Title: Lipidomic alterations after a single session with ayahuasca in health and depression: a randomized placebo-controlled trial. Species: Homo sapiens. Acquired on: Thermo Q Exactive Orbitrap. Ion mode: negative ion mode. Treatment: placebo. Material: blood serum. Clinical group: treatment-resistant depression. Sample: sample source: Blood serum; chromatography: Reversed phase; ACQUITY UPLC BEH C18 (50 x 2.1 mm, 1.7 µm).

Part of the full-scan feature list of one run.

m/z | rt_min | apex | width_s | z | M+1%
507.3540 | 4.52 | 8.9e4 | 11 | - | -
141.0611 | 4.54 | 1.5e5 | 17 | - | -
490.8726 | 4.54 | 9.5e4 | 42 | - | -
157.9941 | 4.54 | 8.5e4 | 13 | - | -
147.0133 | 4.54 | 8.3e4 | 55 | - | -
300.2625 | 4.54 | 7.7e4 | 33 | - | -
465.3416 | 4.54 | 7.6e4 | 8 | - | -
131.0350 | 4.55 | 8.3e4 | 20 | - | -
217.0899 | 4.56 | 1.1e5 | 11 | - | -
334.9928 | 4.56 | 9.8e4 | 26 | - | -
274.8795 | 4.56 | 8.0e4 | 6 | - | -
125.8999 | 4.57 | 1.0e5 | 13 | - | -
141.0112 | 4.58 | 2.6e5 | 15 | - | -
140.9721 | 4.58 | 1.4e5 | 26 | - | -
141.0249 | 4.58 | 1.2e5 | 8 | - | -
286.9507 | 4.58 | 8.3e4 | 18 | - | -
155.1077 | 4.60 | 8.2e4 | 11 | - | -
169.9360 | 4.61 | 7.8e4 | 28 | - | -
111.0200 | 4.61 | 7.7e4 | 18 | - | -
145.0869 | 4.63 | 7.6e4 | 11 | - | -
415.2334 | 4.64 | 9.0e4 | 20 | - | -
818.5856 | 4.66 | 1.0e5 | 40 | - | -
146.9183 | 4.66 | 8.8e4 | 131 | - | -
157.0356 | 4.66 | 7.9e4 | 10 | - | -
217.0140 | 4.67 | 3.1e5 | 5 | - | -
274.9622 | 4.67 | 1.1e5 | 33 | - | -
300.2624 | 4.67 | 8.1e4 | 15 | - | -
141.0222 | 4.68 | 3.1e5 | 65 | - | -
217.0171 | 4.69 | 1.3e5 | 6 | - | -
448.8460 | 4.69 | 9.1e4 | 32 | - | -
255.1238 | 4.69 | 9.0e4 | 26 | - | -
375.2752 | 4.70 | 1.7e5 | 5 | - | -
387.2023 | 4.70 | 1.0e5 | 14 | - | -
357.1919 | 4.70 | 8.6e4 | 20 | - | -
213.1135 | 4.70 | 8.1e4 | 10 | - | -
564.3443 | 4.72 | 1.2e5 | 4 | - | -
141.0248 | 4.72 | 9.9e4 | 10 | - | -
254.9066 | 4.72 | 8.2e4 | 9 | - | -
141.0111 | 4.73 | 2.8e5 | 19 | - | -
307.2641 | 4.73 | 1.9e5 | 5 | - | -
146.9599 | 4.74 | 2.0e5 | 33 | - | -
251.1482 | 4.74 | 7.8e4 | 32 | - | -
231.9432 | 4.74 | 7.6e4 | 42 | - | -
359.1710 | 4.75 | 1.2e5 | 48 | - | -
122.0329 | 4.75 | 1.0e5 | 79 | - | -
163.0400 | 4.75 | 9.7e4 | 38 | - | -
146.9578 | 4.75 | 8.2e4 | 17 | - | -
414.8724 | 4.76 | 7.6e4 | 7 | - | -
178.0954 | 4.79 | 1.2e5 | 6 | - | -
410.1623 | 4.79 | 9.9e4 | 73 | - | -
147.9701 | 4.80 | 8.2e4 | 20 | - | -
257.1030 | 4.83 | 9.2e4 | 74 | - | -
161.0455 | 4.85 | 9.3e4 | 22 | - | -
547.3113 | 4.85 | 8.1e4 | 12 | - | -
169.0170 | 4.85 | 7.8e4 | 13 | - | -
457.9980 | 4.86 | 9.0e4 | 35 | - | -
435.8609 | 4.86 | 8.5e4 | 17 | - | -
147.0132 | 4.86 | 8.0e4 | 16 | - | -
149.0094 | 4.86 | 7.9e4 | 27 | - | -
275.9713 | 4.87 | 8.5e4 | 6 | - | -
412.9505 | 4.87 | 8.1e4 | 5 | - | -
229.0447 | 4.87 | 7.8e4 | 50 | - | -
382.0125 | 4.90 | 1.8e5 | 89 | - | -
316.9249 | 4.90 | 9.7e4 | 13 | - | -
301.1292 | 4.90 | 9.0e4 | 12 | - | -
213.0154 | 4.90 | 8.1e4 | 6 | - | -
173.1183 | 4.91 | 1.4e5 | 8 | - | -
131.0614 | 4.92 | 8.6e4 | 21 | - | -
141.0626 | 4.93 | 1.3e5 | 10 | - | -
396.1459 | 4.93 | 9.9e4 | 17 | - | -
111.0201 | 4.93 | 8.2e4 | 9 | - | -
216.9192 | 4.95 | 1.3e5 | 9 | - | -
140.9721 | 4.96 | 1.5e5 | 49 | - | -
209.0043 | 4.96 | 9.3e4 | 49 | - | -
127.0765 | 4.96 | 8.9e4 | 21 | - | -
146.9193 | 4.97 | 7.6e4 | 9 | - | -
125.9000 | 4.99 | 1.4e5 | 20 | - | -
357.1917 | 4.99 | 8.6e4 | 22 | - | -
253.1443 | 4.99 | 7.7e4 | 22 | - | -
146.9599 | 5.01 | 1.9e5 | 9 | - | -
217.0171 | 5.01 | 1.5e5 | 18 | - | -
165.0408 | 5.01 | 9.1e4 | 12 | - | -
347.8781 | 5.01 | 9.1e4 | 35 | - | -
391.3158 | 5.01 | 8.2e4 | 19 | - | -
167.0713 | 5.01 | 8.2e4 | 11 | - | -
163.0400 | 5.02 | 8.0e4 | 20 | - | -
141.0112 | 5.03 | 2.8e5 | 12 | - | -
216.9169 | 5.03 | 1.5e5 | 30 | - | -
146.9738 | 5.04 | 9.4e4 | 112 | - | -
331.1762 | 5.05 | 8.5e4 | 6 | - | -
122.0248 | 5.05 | 8.0e4 | 10 | - | -
141.0226 | 5.08 | 3.3e5 | 47 | - | -
217.0138 | 5.08 | 3.3e5 | 22 | - | -
243.9530 | 5.08 | 1.6e5 | 98 | - | -
147.0134 | 5.08 | 9.5e4 | 29 | - | -
413.2207 | 5.08 | 8.9e4 | 15 | - | -
230.0280 | 5.08 | 8.8e4 | 59 | - | -
216.9943 | 5.09 | 2.9e5 | 18 | - | -
132.9235 | 5.09 | 1.3e5 | 82 | - | -
188.9718 | 5.09 | 9.4e4 | 9 | - | -
